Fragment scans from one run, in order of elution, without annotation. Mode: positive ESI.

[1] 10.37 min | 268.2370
81.074 0.068, 83.092 0.094, 95.080 0.106, 98.994 0.072, 102.089 0.147, 105.069 0.070, 111.075 0.082, 142.082 0.082, 144.985 0.092, 168.176 0.109, 170.057 0.157, 185.134 0.101, 186.184 1.000, 186.197 0.339, 187.183 0.121, 187.192 0.109, 212.057 0.072, 240.062 0.111

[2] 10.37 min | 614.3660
103.031 0.362, 133.079 0.414, 199.134 0.448, 210.133 0.414, 227.090 0.431, 229.087 1.000, 237.150 0.397, 259.101 0.431, 302.185 0.517, 305.230 0.466, 334.180 0.362, 343.227 0.414, 387.144 0.655, 410.035 0.431, 511.276 0.431, 516.484 0.517, 555.370 0.483, 597.417 0.500

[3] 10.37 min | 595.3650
189.087 0.094, 196.923 0.045, 213.205 0.049, 254.826 0.043, 283.175 0.058, 323.655 0.043, 367.011 0.079, 399.180 0.071, 400.942 0.045, 402.247 0.170, 408.104 0.045, 434.126 0.049, 454.365 0.084, 505.289 0.045, 577.283 0.045, 580.423 0.045, 581.328 0.069, 595.367 1.000

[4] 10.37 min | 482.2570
131.069 0.284, 153.133 0.365, 156.053 0.338, 157.063 0.662, 158.081 0.703, 194.160 0.311, 196.868 0.284, 217.081 0.270, 251.129 0.284, 257.012 0.338, 283.276 0.392, 284.265 0.649, 315.209 1.000, 321.159 0.365, 377.152 0.365, 441.304 0.487, 464.171 0.284, 482.250 0.730

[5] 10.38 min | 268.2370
57.074 0.038, 83.081 0.043, 85.076 0.080, 88.077 0.113, 89.081 0.030, 102.092 0.094, 103.076 0.068, 116.106 0.089, 124.126 0.035, 159.130 0.046, 167.958 0.034, 185.094 0.030, 186.186 1.000, 187.183 0.033, 187.192 0.095, 213.131 0.072, 226.120 0.045, 250.141 0.048

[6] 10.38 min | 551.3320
106.072 0.080, 117.095 0.102, 122.095 0.088, 125.025 0.142, 135.085 0.120, 179.145 0.073, 268.150 0.088, 270.200 0.091, 288.924 0.113, 313.094 0.139, 360.023 0.080, 377.267 0.099, 418.291 0.179, 418.883 0.117, 432.311 0.084, 433.301 0.120, 454.165 0.084, 551.331 1.000

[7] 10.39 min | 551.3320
87.044 0.467, 95.046 0.198, 154.935 0.198, 165.091 0.180, 258.852 0.207, 281.176 0.324, 320.966 0.270, 326.120 0.315, 361.179 0.216, 397.213 0.234, 410.077 0.198, 419.288 0.701, 433.215 0.189, 468.969 0.423, 479.320 0.324, 515.231 0.359, 533.509 0.189, 551.329 1.000

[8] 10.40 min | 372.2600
73.046 0.476, 95.082 0.429, 160.906 0.476, 165.092 0.834, 205.078 0.524, 222.134 0.453, 243.098 0.476, 259.178 0.643, 263.142 0.429, 331.207 0.429, 332.273 1.000, 354.194 0.429, 355.322 0.715

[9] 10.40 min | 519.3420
205.004 0.309, 211.142 0.237, 215.045 0.557, 249.915 0.278, 261.115 0.350, 344.229 0.340, 351.203 1.000, 384.173 0.289, 385.184 0.299, 393.402 0.237, 405.206 0.784, 421.150 0.743, 437.124 0.268, 438.176 0.495, 460.174 0.247, 484.261 0.247, 501.358 0.784, 502.373 0.949

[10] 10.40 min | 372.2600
99.045 0.306, 124.973 0.500, 131.053 0.451, 178.094 0.323, 196.846 0.355, 197.111 0.306, 227.107 0.403, 244.129 0.290, 250.218 0.419, 252.177 0.903, 256.206 0.403, 267.002 0.451, 268.107 1.000, 281.997 0.323, 310.242 0.387, 324.204 0.323, 331.203 0.419, 363.000 0.387

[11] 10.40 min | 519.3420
109.106 0.135, 208.117 0.314, 217.051 0.146, 221.030 0.123, 239.077 0.174, 241.138 0.118, 243.121 0.196, 307.223 0.112, 399.268 0.123, 403.341 0.174, 409.196 0.118, 447.208 0.252, 460.267 0.163, 475.158 0.207, 475.306 0.219, 497.363 0.129, 501.359 1.000, 502.371 0.179

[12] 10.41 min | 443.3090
102.061 0.440, 135.049 0.740, 159.117 0.400, 193.087 0.600, 195.098 0.400, 201.133 0.540, 207.099 0.567, 207.107 0.713, 225.127 0.420, 255.214 0.500, 259.093 1.000, 259.251 0.480, 301.161 0.580, 342.882 0.720, 402.202 0.420, 403.225 0.940, 415.043 0.660, 425.313 0.460

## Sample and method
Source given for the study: cover crops
Preparation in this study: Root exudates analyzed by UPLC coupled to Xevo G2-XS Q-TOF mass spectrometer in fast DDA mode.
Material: root exudate
Study: CoverCrop RootExudates LCMS/MS DDA
Accession: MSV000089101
